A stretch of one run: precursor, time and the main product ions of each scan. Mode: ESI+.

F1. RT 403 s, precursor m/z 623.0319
184.0729 128 / 186.9687 45 / 203.0509 50 / 269.9311 47 / 283.0216 101 /
287.9457 46 / 289.9406 88 / 290.9210 50 / 291.9405 44 / 292.9314 52 /
311.9540 53 / 331.9528 126 / 333.9529 49 / 341.2996 96 / 351.9605 104 /
371.9651 55 / 373.9616 74 / 393.9654 231 / 411.9776 45 / 413.9748 187 /
414.9623 59 / 415.9223 46 / 415.9762 154 / 416.9700 53 / 443.2495 77 /
455.9870 251 / 457.9882 114 / 475.9931 248 / 477.9878 367 / 478.9908 61 /
539.9064 71 / 540.0046 938 / 540.9987 94 / 558.0165 367 / 559.0198 80 /
623.0313 999

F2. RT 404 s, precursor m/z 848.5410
146.9834 999 / 147.9887 92 / 184.0007 108 / 184.0734 436 / 195.0685 48 /
443.2263 51 / 465.2410 59 / 466.2466 59 / 502.2824 48 / 502.3382 68 /
503.3321 94 / 575.5078 398 / 576.4515 54 / 576.5125 136 / 597.4800 531 /
598.4136 49 / 598.4503 74 / 598.4926 246 / 599.4872 98 / 662.5659 50 /
719.4614 142 / 721.4766 601 / 722.4869 322 / 723.4869 84 / 729.4735 67 /
778.4746 59 / 778.5192 96 / 779.5567 86 / 780.3475 54 / 780.4311 97 /
780.5537 849 / 781.4838 137 / 781.5497 331 / 782.4998 93 / 782.5580 111 /
783.5718 54

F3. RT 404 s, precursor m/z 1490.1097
146.9849 37 / 184.0732 999 / 185.0714 23 / 198.0860 27 / 725.5333 26 /
730.5515 35 / 731.5613 23 / 732.4278 44 / 732.5524 470 / 733.4255 30 /
733.5615 183 / 734.5708 101 / 735.5803 26 / 746.5835 35 / 754.5344 53 /
755.5281 27 / 756.5390 89 / 757.5565 62 / 758.4319 41 / 758.5726 467 /
759.5695 193 / 760.5740 102 / 761.5937 47 / 772.5974 35 / 778.5436 26 /
780.5408 271 / 781.4524 24 / 781.5089 64 / 781.5591 94 / 782.5613 37 /
784.5745 24 / 804.5228 30 / 942.6498 24 / 1488.0085 28 / 1488.0876 40 /
1490.1260 400

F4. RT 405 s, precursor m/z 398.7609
124.9946 58 / 143.0152 37 / 163.0144 103 / 184.0740 79 / 199.0541 28 /
199.0713 60 / 216.9743 49 / 224.1083 34 / 258.0441 41 / 264.2714 32 /
281.2552 31 / 295.2022 30 / 299.1665 50 / 311.1851 92 / 311.2927 46 /
313.2062 51 / 317.1791 73 / 319.1957 235 / 320.1950 35 / 321.2065 33 /
329.1914 29 / 331.2191 109 / 332.2357 33 / 335.1847 66 / 337.2029 999 /
338.2074 159 / 339.1687 30 / 339.2172 190 / 340.2244 64 / 341.2128 37 /
349.2299 26 / 355.2165 198 / 356.2243 50 / 357.2205 80 / 360.2121 39 /
362.2334 27

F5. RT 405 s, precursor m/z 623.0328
125.9925 48 / 176.9913 50 / 184.0726 174 / 265.0098 50 / 283.0188 175 /
285.9502 47 / 287.9502 50 / 289.9372 90 / 290.9335 51 / 291.9311 46 /
329.9534 43 / 331.9579 77 / 333.9489 46 / 341.3008 156 / 349.9654 45 /
351.9591 108 / 353.9525 43 / 393.9709 255 / 411.9902 56 / 413.9787 126 /
415.9722 109 / 416.9630 48 / 443.2498 155 / 455.9406 45 / 455.9889 251 /
461.2588 51 / 475.9942 224 / 477.9183 55 / 477.9908 390 / 478.9804 52 /
539.8611 53 / 540.0061 937 / 541.0010 146 / 558.0178 262 / 559.0208 43 /
623.0316 999

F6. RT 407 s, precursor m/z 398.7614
107.0899 30 / 109.1031 20 / 124.9981 84 / 163.0159 140 / 181.0262 76 /
184.0757 164 / 199.0678 71 / 216.9771 57 / 311.1907 100 / 311.2903 39 /
313.1938 53 / 317.1727 37 / 318.1708 21 / 319.1932 270 / 320.2009 39 /
323.1850 33 / 329.2021 42 / 331.1575 34 / 331.2075 112 / 332.2176 54 /
335.1904 47 / 336.1940 33 / 337.0311 24 / 337.1199 44 / 337.2043 999 /
338.2105 191 / 339.2176 193 / 340.1368 22 / 340.2104 34 / 341.1969 28 /
355.2150 101 / 356.2184 44 / 357.2260 109 / 360.1625 27 / 360.2183 37 /
380.2025 22

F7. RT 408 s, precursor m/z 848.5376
146.9497 101 / 146.9830 999 / 184.0387 75 / 184.0746 652 / 187.9646 49 /
301.0573 51 / 478.3279 65 / 502.3325 203 / 504.3434 83 / 544.3226 49 /
575.4059 50 / 575.4391 62 / 575.5008 220 / 576.5104 157 / 595.4641 84 /
597.4796 623 / 598.4911 338 / 599.4734 87 / 600.5040 49 / 721.3653 69 /
721.4832 568 / 722.4630 171 / 722.5007 189 / 723.4489 78 / 724.4835 52 /
778.4730 62 / 778.5287 163 / 779.5306 73 / 780.4749 191 / 780.5526 989 /
781.3542 51 / 781.4241 58 / 781.5580 392 / 782.4934 73 / 782.5551 221 /
783.5864 57

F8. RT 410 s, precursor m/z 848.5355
146.9828 999 / 164.9834 72 / 184.0742 759 / 188.0037 91 / 237.1977 54 /
263.2370 60 / 304.0902 59 / 465.2372 102 / 485.1997 57 / 502.2694 56 /
502.3298 149 / 575.5074 377 / 576.5001 86 / 577.5104 72 / 587.2281 62 /
595.4659 91 / 597.3621 63 / 597.4849 563 / 598.4453 143 / 598.4931 358 /
599.4857 95 / 721.4027 116 / 721.4869 555 / 722.4660 134 / 723.4856 108 /
778.4588 56 / 778.5390 109 / 779.5545 61 / 780.5519 800 / 781.5016 152 /
781.5584 455 / 782.5549 196 / 783.5807 83 / 788.4991 59 / 807.9780 59 /
846.5290 89

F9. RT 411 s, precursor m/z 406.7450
124.9765 68 / 124.9977 91 / 147.0897 62 / 153.0272 108 / 163.0168 259 /
178.9802 91 / 179.9689 57 / 181.0247 66 / 184.0740 531 / 185.0810 68 /
198.9636 68 / 201.0419 76 / 223.0625 89 / 225.0332 69 / 241.0503 69 /
243.0669 92 / 255.9737 68 / 262.0800 60 / 270.9684 57 / 281.0755 91 /
309.1422 72 / 314.0490 65 / 327.1649 107 / 331.1109 66 / 331.1355 85 /
333.1622 174 / 334.1518 154 / 335.1673 999 / 336.1064 94 / 336.1593 101 /
349.1463 69 / 351.1450 82 / 353.1850 125 / 354.1969 61 / 355.1932 230 /
405.1503 96

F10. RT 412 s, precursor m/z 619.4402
125.9909 55 / 184.0759 87 / 199.0191 85 / 204.9712 51 / 245.9281 46 /
248.9863 39 / 269.9446 62 / 274.9325 39 / 289.9432 105 / 291.9347 80 /
331.9423 174 / 336.9576 44 / 351.9612 132 / 353.9512 42 / 371.9765 37 /
373.9604 43 / 393.9670 256 / 395.9659 62 / 411.9736 37 / 413.9173 39 /
413.9736 185 / 414.9550 38 / 415.9689 231 / 433.9942 39 / 455.9906 137 /
457.9786 83 / 475.9153 50 / 475.9908 190 / 477.9910 449 / 478.9612 39 /
539.8668 36 / 540.0044 999 / 541.0145 87 / 558.0128 426 / 559.0257 36 /
619.4371 789

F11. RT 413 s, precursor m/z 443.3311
119.0828 12 / 125.0016 11 / 137.0306 8 / 161.1327 10 / 173.1284 8 /
175.1572 17 / 177.1535 21 / 184.0750 125 / 185.1024 8 / 187.1518 10 /
188.1513 15 / 189.1641 22 / 201.1643 9 / 203.1797 8 / 207.1734 9 /
219.1429 9 / 223.0979 9 / 229.1530 11 / 233.1512 18 / 261.0988 18 /
261.1301 24 / 316.2470 9 / 333.2795 9 / 337.1924 10 / 355.1920 9 /
377.2715 15 / 443.3325 999

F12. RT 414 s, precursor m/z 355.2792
100.0789 30 / 124.9963 28 / 133.0683 30 / 135.1235 33 / 163.1200 26 /
184.0730 122 / 185.0710 49 / 257.2540 26 / 263.2462 30 / 264.2632 63 /
265.2627 56 / 355.2805 999

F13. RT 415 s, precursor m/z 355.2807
98.9900 57 / 119.0553 63 / 148.1156 33 / 175.1151 29 / 184.0708 202 /
185.0803 61 / 264.2558 30 / 266.1600 30 / 355.2755 999

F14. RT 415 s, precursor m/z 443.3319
105.0684 22 / 107.0872 19 / 119.0762 15 / 145.1034 20 / 147.1140 24 /
157.0919 15 / 159.1068 25 / 161.1324 20 / 163.1469 15 / 173.1383 27 /
175.1416 15 / 177.1672 32 / 178.1620 20 / 179.1053 13 / 184.0721 69 /
185.1387 17 / 187.1456 76 / 189.1640 37 / 199.1433 15 / 201.1417 16 /
201.1636 42 / 202.1729 25 / 203.1843 13 / 206.1211 13 / 214.1375 18 /
215.1347 18 / 219.1408 13 / 231.1556 12 / 233.1532 23 / 259.1520 14 /
313.2163 13 / 337.1942 18 / 395.3231 12 / 424.3253 17 / 443.3330 999

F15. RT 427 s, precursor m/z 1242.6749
146.9831 44 / 575.4963 14 / 597.4847 68 / 598.4907 22 / 719.4600 13 /
721.4782 170 / 722.4800 79 / 723.4838 24 / 778.5347 68 / 779.4824 12 /
779.5412 30 / 780.5506 999 / 781.5552 446 / 782.5621 158 / 783.5676 33

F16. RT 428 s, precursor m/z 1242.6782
146.9828 62 / 184.0740 47 / 575.4904 17 / 597.4840 66 / 598.4856 34 /
599.4968 14 / 719.4492 15 / 721.3448 11 / 721.4820 222 / 722.4785 83 /
723.4263 12 / 723.4789 21 / 758.5701 27 / 778.4850 33 / 778.5444 71 /
779.5422 53 / 780.2740 12 / 780.3683 37 / 780.5533 999 / 781.3227 10 /
781.4362 39 / 781.5569 394 / 782.5594 193 / 783.5749 41

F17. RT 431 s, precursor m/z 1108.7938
146.9824 193 / 184.0732 11 / 575.4146 11 / 575.5004 46 / 576.5076 22 /
595.4678 17 / 597.4854 184 / 598.4828 74 / 599.5024 32 / 719.4680 18 /
721.3358 17 / 721.4774 330 / 722.4828 156 / 723.4890 62 / 724.4979 21 /
754.5341 11 / 778.5278 42 / 779.5403 21 / 780.5529 999 / 781.4077 31 /
781.5552 461 / 782.4354 15 / 782.5615 216 / 783.4468 10 / 783.5628 72 /
784.5619 13

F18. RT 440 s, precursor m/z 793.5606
146.9820 302 / 162.9576 46 / 164.9900 27 / 184.0735 999 / 185.0717 76 /
467.2473 29 / 478.3244 21 / 575.4968 82 / 587.5032 27 / 588.4985 20 /
597.4819 109 / 598.4918 47 / 599.4976 39 / 601.5163 25 / 609.4834 77 /
610.4807 51 / 621.4645 23 / 623.5092 59 / 624.5139 33 / 625.4996 21 /
721.4770 146 / 722.4804 45 / 733.4775 87 / 734.5017 26 / 735.4780 25 /
737.4711 25 / 745.4781 28 / 746.4763 28 / 747.4808 111 / 748.4944 50 /
780.5505 292 / 781.5594 143 / 782.5717 53 / 783.5577 31 / 784.6064 47 /
793.5651 69

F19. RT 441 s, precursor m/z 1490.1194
183.9908 13 / 184.0736 999 / 185.0754 71 / 186.0786 14 / 198.0894 17 /
706.5424 13 / 730.5413 22 / 732.3606 17 / 732.5518 525 / 733.4487 20 /
733.5547 258 / 734.5654 95 / 735.5757 28 / 746.5550 18 / 747.5660 13 /
754.5279 14 / 756.5550 25 / 757.5712 22 / 758.3157 16 / 758.4372 45 /
758.5706 578 / 759.3593 16 / 759.4463 24 / 759.5732 314 / 760.5654 100 /
761.5800 36 / 772.5997 21 / 773.5924 16 / 780.5340 66 / 781.5577 70 /
782.5562 29 / 783.5727 13 / 784.5910 24 / 806.5549 32 / 1488.1287 38 /
1490.1212 484

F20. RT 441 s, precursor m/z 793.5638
146.9824 340 / 164.9957 26 / 184.0733 999 / 185.0759 71 / 502.3333 27 /
575.4963 55 / 587.4995 29 / 588.4979 32 / 597.4869 93 / 598.4990 63 /
599.5126 27 / 601.5180 60 / 609.4921 78 / 610.4905 66 / 623.4944 144 /
624.4794 46 / 625.4861 25 / 721.4673 131 / 722.4673 78 / 723.5063 35 /
733.4833 90 / 734.4633 36 / 745.4761 61 / 746.4900 30 / 747.4825 124 /
748.5039 86 / 749.5046 26 / 778.5422 32 / 780.5499 366 / 781.4741 33 /
781.5576 200 / 782.5613 91 / 783.5656 35 / 784.5690 26 / 785.5931 25 /
790.5331 29

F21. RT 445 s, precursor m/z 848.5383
137.0478 41 / 146.9820 999 / 147.9827 60 / 148.9858 57 / 164.9945 79 /
184.0448 170 / 184.0734 839 / 185.0798 51 / 325.2242 34 / 459.2506 43 /
465.2293 54 / 478.3339 49 / 502.3116 88 / 504.3260 64 / 575.5084 218 /
576.4943 36 / 576.5267 61 / 577.5016 76 / 595.4722 44 / 597.4012 67 /
597.4832 552 / 598.4864 279 / 599.4666 48 / 721.4265 227 / 721.4791 343 /
722.4775 305 / 723.5004 91 / 778.5707 37 / 779.5811 49 / 780.4061 58 /
780.5540 779 / 781.4306 68 / 781.5435 300 / 782.5541 199 / 783.5256 43 /
807.9819 36

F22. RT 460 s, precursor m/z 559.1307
223.0593 19 / 224.0623 5 / 225.0462 20 / 226.0432 9 / 227.0377 11 /
285.0107 10 / 286.0079 10 / 287.0063 9 / 299.0233 5 / 299.0618 19 /
300.0586 12 / 301.0622 15 / 302.0546 6 / 355.0670 6 / 356.0761 10 /
357.0673 18 / 358.0480 8 / 358.0734 6 / 559.1282 999

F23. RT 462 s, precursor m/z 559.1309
171.8752 6 / 223.0659 20 / 224.0594 15 / 225.0493 23 / 226.0517 9 /
227.0459 23 / 228.0385 9 / 268.9681 8 / 283.0420 11 / 285.0011 13 /
286.0095 13 / 287.0053 15 / 288.0126 6 / 299.0597 22 / 300.0350 10 /
300.0658 26 / 301.0590 29 / 302.0511 8 / 306.0225 7 / 341.0287 6 /
355.0395 6 / 355.0736 15 / 356.0694 9 / 357.0714 29 / 358.0701 9 /
559.1316 999

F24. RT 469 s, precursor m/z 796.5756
146.9819 100 / 184.0733 999 / 185.0758 50 / 186.0797 12 / 502.3260 11 /
575.5018 19 / 597.4836 33 / 598.4854 26 / 601.5156 14 / 623.4957 51 /
624.5067 25 / 721.4724 44 / 722.4796 25 / 747.4941 70 / 748.4955 45 /
749.5177 13 / 780.5492 107 / 781.5571 64 / 782.5585 25 / 784.5894 60 /
785.5780 17 / 793.5391 13 / 794.5411 14 / 794.5599 14 / 796.5804 68

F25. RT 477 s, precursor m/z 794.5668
146.9818 163 / 184.0730 999 / 185.0759 52 / 186.0783 11 / 575.5077 10 /
589.4488 11 / 589.5184 29 / 597.4835 30 / 601.5217 17 / 611.5001 87 /
612.5041 38 / 613.4973 13 / 623.4319 10 / 623.5026 53 / 624.5052 27 /
721.4798 37 / 722.4763 12 / 735.4933 114 / 736.4948 44 / 737.4667 22 /
747.4975 70 / 748.4932 28 / 749.5010 11 / 780.4526 15 / 780.5511 101 /
781.5594 36 / 782.5619 18 / 784.5820 70 / 785.5887 32 / 792.5626 19 /
794.5676 260

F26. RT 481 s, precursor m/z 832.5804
104.1063 11 / 124.9994 15 / 146.9405 14 / 146.9816 404 / 147.9856 19 /
164.9997 11 / 184.0089 25 / 184.0735 999 / 185.0760 51 / 247.2427 11 /
339.2867 15 / 491.2537 13 / 528.3339 12 / 585.4642 13 / 585.5217 11 /
623.5005 11 / 627.5335 86 / 628.5280 37 / 647.4933 75 / 648.5068 51 /
649.3750 14 / 649.5155 287 / 650.5211 130 / 651.4402 13 / 651.5145 31 /
709.4510 12 / 768.5546 15 / 771.4308 13 / 771.4861 25 / 772.4836 16 /
773.3647 12 / 773.5103 181 / 774.4888 60 / 775.5001 26 / 830.5607 44 /
832.5918 208

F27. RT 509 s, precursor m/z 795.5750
146.9816 290 / 164.9948 37 / 184.0732 999 / 185.0757 65 / 467.2492 16 /
577.5207 18 / 589.5186 36 / 599.4378 19 / 599.4951 66 / 600.5030 28 /
603.5242 22 / 611.5005 97 / 612.4963 51 / 613.4934 34 / 625.5121 42 /
626.5164 40 / 649.5147 24 / 653.5508 29 / 654.5494 24 / 723.4907 78 /
724.4967 46 / 725.5048 19 / 735.4977 142 / 736.4997 75 / 737.4913 55 /
738.4831 21 / 749.5038 72 / 750.4997 41 / 760.5916 31 / 782.5679 232 /
783.5711 123 / 784.5725 40 / 786.5989 33 / 787.6056 19 / 792.5630 18 /
795.5715 139

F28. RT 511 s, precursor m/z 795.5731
146.9807 253 / 164.9943 19 / 184.0730 999 / 185.0759 70 / 577.5093 31 /
578.5199 18 / 589.5173 34 / 599.5009 90 / 600.5054 35 / 603.5253 24 /
611.4910 76 / 612.4976 42 / 613.4984 38 / 625.5159 61 / 626.5202 41 /
649.5104 19 / 653.5493 28 / 723.4901 91 / 724.4913 52 / 735.4863 121 /
736.5003 63 / 737.5002 60 / 739.4866 19 / 747.4939 19 / 749.4994 92 /
750.4828 32 / 760.5811 36 / 782.4252 29 / 782.4655 39 / 782.5684 268 /
783.5691 141 / 784.5764 34 / 786.6028 34 / 787.6074 19 / 792.5820 24 /
795.5702 126

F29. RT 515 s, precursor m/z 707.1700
125.0039 6 / 184.0737 280 / 185.0753 28 / 186.0791 5 / 223.0640 9 /
225.0431 6 / 299.0612 8 / 301.0578 5 / 355.0683 9 / 356.0605 7 /
357.0690 15 / 360.0259 5 / 707.1689 999

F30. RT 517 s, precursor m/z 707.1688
104.1070 10 / 124.9982 30 / 184.0737 999 / 185.0769 84 / 186.0811 22 /
356.0674 11 / 357.0686 13 / 707.1696 902

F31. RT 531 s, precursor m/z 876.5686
146.9815 742 / 147.9900 46 / 164.9727 35 / 181.0575 44 / 184.0694 200 /
267.2565 35 / 467.2614 60 / 603.5192 179 / 604.5114 67 / 604.5420 66 /
623.4658 35 / 625.3720 46 / 625.4506 109 / 625.5165 542 / 626.4695 118 /
626.5272 198 / 627.4252 36 / 627.5098 42 / 646.9540 35 / 692.5385 53 /
748.4955 42 / 749.5068 748 / 750.4191 54 / 750.5134 231 / 751.4971 91 /
782.5759 40 / 786.5923 42 / 806.5453 50 / 807.5797 38 / 808.3055 38 /
808.4206 52 / 808.5875 999 / 809.5839 521 / 810.5266 81 / 810.5921 255 /
813.4994 42

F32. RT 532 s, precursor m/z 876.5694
129.0655 28 / 146.9817 601 / 164.9853 52 / 184.0732 126 / 247.2260 32 /
496.1017 34 / 524.3247 29 / 603.3928 35 / 603.4473 26 / 603.5325 235 /
603.9760 26 / 604.4876 59 / 604.5415 130 / 605.5537 35 / 623.4930 46 /
625.5130 381 / 626.4662 95 / 626.5204 205 / 627.4708 45 / 627.5365 62 /
747.4841 43 / 749.3809 38 / 749.5085 532 / 750.4868 228 / 750.5250 210 /
751.5132 79 / 760.5869 32 / 806.4811 35 / 806.5694 39 / 808.2907 40 /
808.4236 59 / 808.5855 999 / 809.5159 160 / 809.5827 434 / 810.4981 45 /
810.5961 240

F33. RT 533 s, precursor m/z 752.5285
109.1016 36 / 121.1024 47 / 146.9819 821 / 147.1151 38 / 161.0937 32 /
164.9936 47 / 171.1144 32 / 184.0732 999 / 185.0774 37 / 211.2045 37 /
294.3075 59 / 307.2944 65 / 361.2696 286 / 362.2747 56 / 392.2924 81 /
441.2382 44 / 542.4935 63 / 547.4650 153 / 548.4802 101 / 549.4883 72 /
551.5013 127 / 569.3713 35 / 569.4552 191 / 570.4491 175 / 571.4053 31 /
571.4638 70 / 573.4829 131 / 599.5042 33 / 666.4809 47 / 693.4376 140 /
694.4456 59 / 695.4437 40 / 697.4115 31 / 697.4753 103 / 726.5453 37 /
752.5270 177

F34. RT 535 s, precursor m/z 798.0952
146.9816 360 / 164.9922 39 / 184.0733 999 / 185.0766 46 / 577.5157 50 /
578.5168 17 / 589.5128 17 / 599.4980 126 / 600.5042 72 / 603.5320 51 /
604.5363 27 / 611.4908 29 / 612.5078 24 / 625.5145 147 / 626.5135 70 /
627.5193 21 / 723.4952 151 / 724.5015 77 / 725.5012 18 / 735.4941 31 /
736.5009 20 / 737.5077 23 / 749.3745 17 / 749.5062 210 / 750.5125 109 /
751.5172 28 / 782.5656 368 / 783.5674 191 / 784.5758 57 / 785.5759 19 /
786.5942 130 / 787.6043 67 / 788.5908 18 / 794.5594 57 / 795.5675 62 /
796.5793 44

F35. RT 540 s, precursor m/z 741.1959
149.0358 46 / 149.0496 61 / 167.0562 627 / 168.0609 53 / 184.0739 999 /
221.0912 45 / 225.0439 207 / 226.0487 49 / 239.0965 432 / 240.0968 91 /
241.0885 54 / 281.0479 100 / 282.0555 47 / 285.0107 76 / 299.0600 818 /
300.0159 41 / 300.0641 341 / 301.0196 50 / 301.0591 251 / 341.0144 80 /
342.9924 40 / 343.0211 61 / 344.9441 70 / 344.9875 101 / 345.9538 46 /
355.0474 63 / 355.0715 145 / 359.0273 546 / 360.0249 93 / 361.0126 54 /
415.0232 207 / 416.0367 84 / 429.0398 40 / 603.4644 61 / 603.5397 184 /
666.4998 45

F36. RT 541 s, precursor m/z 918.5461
146.9305 58 / 146.9812 981 / 147.9803 146 / 149.0679 71 / 164.9868 149 /
184.0721 263 / 241.1532 55 / 325.0017 79 / 478.3421 57 / 577.4092 55 /
577.5171 280 / 578.5173 139 / 597.4688 77 / 599.3079 55 / 599.4044 113 /
599.5015 556 / 600.5041 395 / 723.3950 102 / 723.4973 591 / 724.4922 257 /
750.4562 58 / 780.5495 84 / 781.1943 85 / 781.5781 76 / 782.3956 108 /
782.5719 999 / 783.4966 123 / 783.5630 718 / 784.5255 71 / 784.5767 145 /
808.5534 81 / 850.5583 60

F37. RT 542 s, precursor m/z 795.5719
146.9812 440 / 147.9887 23 / 164.9901 21 / 184.0728 999 / 185.0768 45 /
526.3287 18 / 577.5184 66 / 578.5193 25 / 589.5121 22 / 599.5002 129 /
600.4963 54 / 603.5336 50 / 604.5192 22 / 611.5049 36 / 612.4970 31 /
613.5158 20 / 625.4097 25 / 625.5191 228 / 626.5256 73 / 723.4101 47 /
723.4920 178 / 724.4970 103 / 725.5228 23 / 735.4895 92 / 736.4757 24 /
737.5181 26 / 749.5082 283 / 750.5139 115 / 751.5128 44 / 782.5688 503 /
783.3726 17 / 783.5709 189 / 784.5721 72 / 786.5977 162 / 787.6047 69 /
795.5635 59

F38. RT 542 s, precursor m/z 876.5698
135.1132 17 / 146.9823 677 / 147.9824 22 / 164.9967 35 / 184.0753 81 /
263.2394 21 / 265.2555 19 / 465.2348 18 / 469.2646 20 / 524.3008 32 /
603.5351 175 / 604.3655 17 / 604.5363 109 / 605.5421 26 / 624.5198 20 /
625.4360 56 / 625.5203 512 / 626.5159 178 / 627.5197 45 / 747.5182 20 /
749.3292 26 / 749.5101 427 / 750.3676 25 / 750.5101 225 / 751.5135 71 /
752.5056 25 / 782.5668 16 / 808.3649 42 / 808.5834 999 / 809.4650 49 /
809.5868 440 / 810.4083 19 / 810.4653 20 / 810.5226 62 / 810.5967 151 /
811.5684 18

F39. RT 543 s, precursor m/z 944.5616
146.9313 38 / 146.9810 491 / 164.9904 73 / 184.0729 66 / 265.2460 34 /
600.4857 33 / 603.5413 163 / 604.5287 74 / 623.5140 37 / 625.3667 43 /
625.5164 367 / 626.5146 85 / 627.5093 79 / 749.5065 394 / 750.4931 146 /
751.3923 33 / 751.5165 76 / 782.5787 60 / 783.5712 40 / 806.5559 53 /
808.2559 38 / 808.4307 46 / 808.5856 999 / 809.5797 370 / 810.5822 93 /
811.5912 58 / 942.6762 34

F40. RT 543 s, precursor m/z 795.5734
146.9812 441 / 164.9959 28 / 184.0733 999 / 185.0766 54 / 465.2395 21 /
577.5208 52 / 578.5306 24 / 589.5211 19 / 599.5013 150 / 600.5053 62 /
603.4728 19 / 603.5302 83 / 604.5385 22 / 611.5051 43 / 612.5071 27 /
625.5122 162 / 626.5176 99 / 723.4920 192 / 724.4923 94 / 725.5034 18 /
735.4866 66 / 736.4730 19 / 736.5158 26 / 749.5092 307 / 750.5098 118 /
751.5099 28 / 780.5507 24 / 781.5247 20 / 782.5682 567 / 783.5720 240 /
784.5752 92 / 785.5589 21 / 786.5942 137 / 787.6016 51 / 788.5996 23 /
795.5630 78

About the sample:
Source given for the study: animalia
MS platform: maXis
Preparation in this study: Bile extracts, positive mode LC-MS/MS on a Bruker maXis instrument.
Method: positive mode LC-MS/MS, maXis
Material: bile
Data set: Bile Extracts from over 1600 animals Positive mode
